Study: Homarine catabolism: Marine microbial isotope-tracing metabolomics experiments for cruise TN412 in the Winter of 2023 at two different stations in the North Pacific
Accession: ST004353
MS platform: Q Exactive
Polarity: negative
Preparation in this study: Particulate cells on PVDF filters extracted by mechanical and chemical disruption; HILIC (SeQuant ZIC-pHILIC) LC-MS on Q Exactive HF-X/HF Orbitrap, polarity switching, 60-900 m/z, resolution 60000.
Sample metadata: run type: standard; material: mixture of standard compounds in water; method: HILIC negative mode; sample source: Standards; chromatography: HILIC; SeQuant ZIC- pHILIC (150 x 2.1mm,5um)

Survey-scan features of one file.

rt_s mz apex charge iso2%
849 132.056 2.8e5 - -
849 120.056 2.1e5 - -
850 61.987 9.1e5 - -
855 565.048 7.9e5 1 7
855 282.021 1.7e5 - -
867 214.080 1.7e5 - -
872 61.987 8.6e5 - -
872 116.927 4.5e5 - -
875 362.051 3.7e5 - -
878 61.987 8.3e5 - -
880 259.023 5.7e5 - -
880 115.075 3.0e5 - -
881 214.080 1.7e5 - -
882 187.950 2.1e5 - -
884 226.927 1.9e5 - -
884 742.069 1.7e5 1 -
885 186.947 6.5e6 - -
885 188.944 2.5e6 1 4
885 150.970 2.3e6 1 4
893 101.023 1.8e5 - -
895 61.002 2.7e5 - -
895 213.074 1.8e5 - -
895 192.972 1.8e5 - -
896 80.964 5.7e5 - -
896 134.981 2.7e5 1 -
898 61.987 9.1e5 - -
898 93.033 3.1e5 - -
903 107.035 2.0e5 - -
903 91.029 1.8e5 - -
903 132.056 1.8e5 - -
903 116.927 4.1e5 - -
906 103.998 3.3e5 - -
906 191.019 2.8e5 - -
909 611.145 2.8e5 1 -
913 689.088 2.4e5 - -
915 61.001 4.2e5 - -
915 138.970 3.7e6 1 5
915 94.980 3.3e6 - -
915 79.956 3.0e5 - -
918 96.959 5.3e6 - -
918 98.955 2.2e5 - -
919 136.939 4.6e5 - -
921 83.024 2.7e5 - -
922 194.930 1.9e5 - -
924 116.927 4.2e5 - -
927 61.001 2.7e5 - -
927 213.074 1.8e5 - -
938 132.983 8.5e5 - -
940 61.001 3.9e5 - -
942 133.984 2.5e5 - -
954 80.964 4.8e5 - -
957 76.990 4.4e5 - -
958 166.965 2.0e5 - -
961 61.987 7.7e5 - -
962 115.075 3.0e5 - -
965 80.964 7.7e5 - -
966 91.021 3.2e5 - -
970 61.001 3.5e5 - -
977 214.081 1.8e5 - -
979 90.970 5.3e5 - -
983 135.944 2.7e5 - -
984 101.023 1.8e5 - -
988 61.017 1.8e5 - -
990 61.987 8.6e5 - -
994 94.979 6.3e5 - -
995 61.987 8.9e5 - -
997 61.017 1.9e5 - -
1007 61.987 8.1e5 - -
1013 61.987 7.5e5 - -
1013 94.979 6.2e5 - -
1016 214.080 1.7e5 - -
1030 83.024 3.5e5 - -
1030 91.029 1.7e5 - -
1033 214.080 1.7e5 - -
1038 191.975 2.0e5 - -
1044 116.927 1.8e6 - -
1046 117.928 2.1e5 - -
1054 61.987 7.5e5 - -
1065 61.001 3.7e5 - -
1067 61.987 6.8e5 - -
1067 83.024 2.2e5 - -
1071 94.992 2.0e5 - -
1074 61.987 6.5e5 - -
1082 112.936 5.7e5 - -
1082 61.017 1.8e5 - -
1084 61.001 1.7e5 - -
1084 116.927 9.0e5 - -
1084 61.987 6.8e5 - -
1091 61.987 6.2e5 - -
1101 61.017 1.9e5 - -
1105 61.987 6.1e5 - -
1107 213.074 1.7e5 - -
1112 61.987 6.5e5 - -
1112 135.944 5.0e5 - -
1113 148.961 1.8e5 - -
1114 61.017 2.1e5 - -
1117 90.970 5.8e5 - -
1119 137.940 2.2e5 - -
1133 61.002 2.0e5 - -
1136 116.927 8.7e5 - -
1137 143.107 1.9e5 - -
1138 214.080 1.7e5 - -
1145 61.987 7.0e5 - -
1146 118.941 7.4e5 - -
1146 61.017 1.7e5 - -
1147 238.892 1.6e6 - -
1147 158.925 4.9e5 - -
1147 138.931 2.9e5 - -
1147 61.001 2.4e5 - -
1147 78.958 2.0e5 - -
1149 61.001 4.2e5 - -
1150 213.074 1.9e5 - -
1151 61.115 1.9e5 - -
1159 116.927 8.4e5 - -
1161 61.001 3.9e5 - -
1165 116.927 8.2e5 - -
1166 61.017 1.8e5 - -
1169 192.972 2.0e5 - -
1176 116.927 7.3e5 - -
1178 83.024 2.4e5 - -
1183 90.970 5.5e5 - -
1185 214.080 1.7e5 - -
1188 116.927 6.3e5 - -
1197 121.028 1.7e5 - -
1198 101.060 2.1e5 - -
1199 83.024 3.1e5 - -
1202 116.927 6.2e5 - -
1213 61.996 4.7e5 - -
1221 116.927 5.8e5 - -
1228 83.024 5.1e5 - -
1228 61.996 4.4e5 - -
1228 68.013 2.5e5 - -
1235 83.024 5.2e5 - -
1235 107.035 3.1e5 - -
1235 132.056 2.2e5 - -
1235 145.051 1.9e5 - -
1235 65.013 1.9e5 - -
1237 116.927 6.1e5 - -
1238 61.987 6.5e5 - -
1238 61.001 3.9e5 - -
1239 61.017 2.4e5 - -
1247 80.964 4.8e5 - -
1248 107.035 2.2e5 - -
1248 61.001 1.8e5 - -
1250 61.996 4.6e5 - -
1250 61.017 1.8e5 - -
1252 148.961 2.0e5 - -
1256 133.984 2.3e5 - -
1270 61.996 4.2e5 - -
1271 83.024 5.4e5 - -
1271 107.035 3.7e5 - -
1271 91.029 2.6e5 - -
1271 68.013 2.2e5 - -
1279 61.996 4.4e5 - -
1279 115.075 3.0e5 - -
1279 132.056 1.9e5 - -
1283 61.017 1.8e5 - -
1290 133.984 1.8e5 1 21
1291 214.080 1.7e5 - -
1297 61.017 1.9e5 - -
1299 61.987 5.3e5 - -
1304 61.001 2.6e5 - -
1308 135.944 6.2e5 - -
1311 61.996 4.8e5 - -
1314 137.940 2.5e5 - -
1321 213.074 2.0e5 - -
1323 116.927 5.4e5 - -
1355 137.940 1.8e5 - -
1362 116.927 4.4e5 - -
1365 61.987 4.8e5 - -
1372 90.970 6.7e5 - -
1383 61.996 4.4e5 - -
1383 61.001 3.5e5 - -
1386 190.974 4.5e5 - -
1391 61.996 3.9e5 - -
1392 74.993 3.4e6 - -
1393 134.981 2.8e5 - -
1395 133.984 2.7e5 - -
1402 132.983 9.7e5 - -
1402 75.993 5.0e5 - -
1402 61.001 3.5e5 - -
1404 213.074 1.8e5 - -
1406 122.035 3.3e5 - -
1411 91.029 9.0e5 - -
1411 94.992 7.4e5 - -
1411 98.024 5.6e5 - -
1411 95.024 5.1e5 - -
1411 93.008 2.5e5 - -
1412 116.927 5.4e5 - -
1412 108.019 3.3e5 - -
1413 122.035 7.2e5 1 -
1413 82.029 4.6e5 - -
1414 148.961 2.2e5 - -
1426 91.029 9.0e5 - -
1426 122.035 7.6e5 - -
1426 61.987 5.6e5 - -
1426 76.990 5.5e5 - -
1427 94.992 8.0e5 - -
1428 61.017 2.2e5 - -
1431 94.992 7.7e5 - -
